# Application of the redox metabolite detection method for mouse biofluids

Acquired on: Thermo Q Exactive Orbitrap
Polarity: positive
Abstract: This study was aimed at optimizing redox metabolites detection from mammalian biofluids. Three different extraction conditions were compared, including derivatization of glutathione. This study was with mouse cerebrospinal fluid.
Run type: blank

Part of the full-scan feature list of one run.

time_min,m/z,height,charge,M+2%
12.81,177.112,1.6e4,-,-
12.81,120.089,1.5e4,-,-
12.81,526.430,1.2e4,-,-
12.84,327.252,2.2e4,-,-
12.84,187.133,2.0e4,-,-
12.84,157.028,1.8e4,-,-
12.84,305.268,1.4e4,-,-
12.88,179.128,2.3e4,-,-
12.88,121.101,2.3e4,-,-
12.88,74.060,2.2e4,-,-
12.88,142.086,2.2e4,-,-
12.88,163.112,2.2e4,-,-
12.88,166.046,2.0e4,-,-
12.88,155.070,1.6e4,-,-
12.88,832.237,1.3e4,-,-
12.92,121.040,2.2e4,-,-
12.92,203.183,2.1e4,-,-
12.92,184.920,1.8e4,-,-
12.92,118.086,1.8e4,-,-
12.92,218.949,1.5e4,-,-
12.95,178.903,2.0e4,-,-
12.95,155.047,1.7e4,-,-
12.95,247.226,1.7e4,-,-
12.95,476.394,1.4e4,-,-
12.99,219.983,2.3e4,-,-
12.99,154.086,2.3e4,-,-
12.99,172.097,2.2e4,-,-
12.99,162.076,2.1e4,-,-
12.99,138.091,2.1e4,-,-
12.99,220.133,2.0e4,-,-
12.99,350.326,1.9e4,-,-
12.99,173.165,1.9e4,-,-
12.99,237.169,1.9e4,-,-
12.99,261.120,1.9e4,-,-
12.99,221.017,1.8e4,-,-
12.99,140.107,1.8e4,-,-
12.99,159.157,1.7e4,-,-
12.99,302.868,1.7e4,-,-
12.99,187.945,1.6e4,-,-
12.99,212.164,1.6e4,-,-
12.99,404.858,1.6e4,-,-
12.99,438.378,1.6e4,-,-
12.99,252.159,1.6e4,-,-
12.99,333.334,1.5e4,-,-
12.99,118.065,1.4e4,-,-
13.03,318.900,2.3e4,-,-
13.03,163.112,2.3e4,-,-
13.03,151.075,2.3e4,-,-
13.03,311.944,2.3e4,-,-
13.03,171.959,2.1e4,-,-
13.03,186.185,2.0e4,-,-
13.03,438.840,2.0e4,-,-
13.03,136.076,1.8e4,-,-
13.03,488.357,1.8e4,-,-
13.03,251.046,1.7e4,-,-
13.03,223.096,1.6e4,-,-
13.06,117.102,2.1e4,-,-
13.06,557.245,1.8e4,-,-
13.06,278.268,1.8e4,-,-
13.06,87.044,1.8e4,-,-
13.06,194.154,1.5e4,-,-
13.10,422.867,2.2e4,-,-
13.10,154.948,2.1e4,-,-
13.10,368.424,2.1e4,-,-
13.10,116.016,1.8e4,-,-
13.10,177.112,1.8e4,-,-
13.10,452.880,1.6e4,-,-
13.10,187.133,1.5e4,-,-
13.10,178.903,1.4e4,-,-
13.14,126.091,2.3e4,-,-
13.14,120.044,2.2e4,-,-
13.14,210.196,2.0e4,-,-
13.14,760.217,2.0e4,-,-
13.14,170.117,1.8e4,-,-
13.17,218.948,2.2e4,-,-
13.17,168.138,2.2e4,-,-
13.17,218.936,2.2e4,-,-
13.17,244.190,2.1e4,-,-
13.17,211.952,2.1e4,-,-
13.17,239.127,2.1e4,-,-
13.17,327.077,2.0e4,-,-
13.17,166.046,1.4e4,-,-
13.17,140.971,1.4e4,-,-
13.21,374.856,2.3e4,-,-
13.21,120.089,2.3e4,-,-
13.21,120.024,2.1e4,-,-
13.21,129.091,2.0e4,-,-
13.21,116.002,1.7e4,-,-
13.21,424.863,1.3e4,-,-
13.25,219.983,2.3e4,-,-
13.25,832.238,2.2e4,-,-
13.25,312.167,2.1e4,-,-
13.25,133.101,1.9e4,-,-
13.25,184.181,1.5e4,-,-
13.25,362.210,1.4e4,-,-
13.28,261.946,2.3e4,-,-
13.28,212.164,1.7e4,-,-
13.28,193.159,1.7e4,-,-
13.28,159.157,1.6e4,-,-
13.28,262.165,1.3e4,-,-
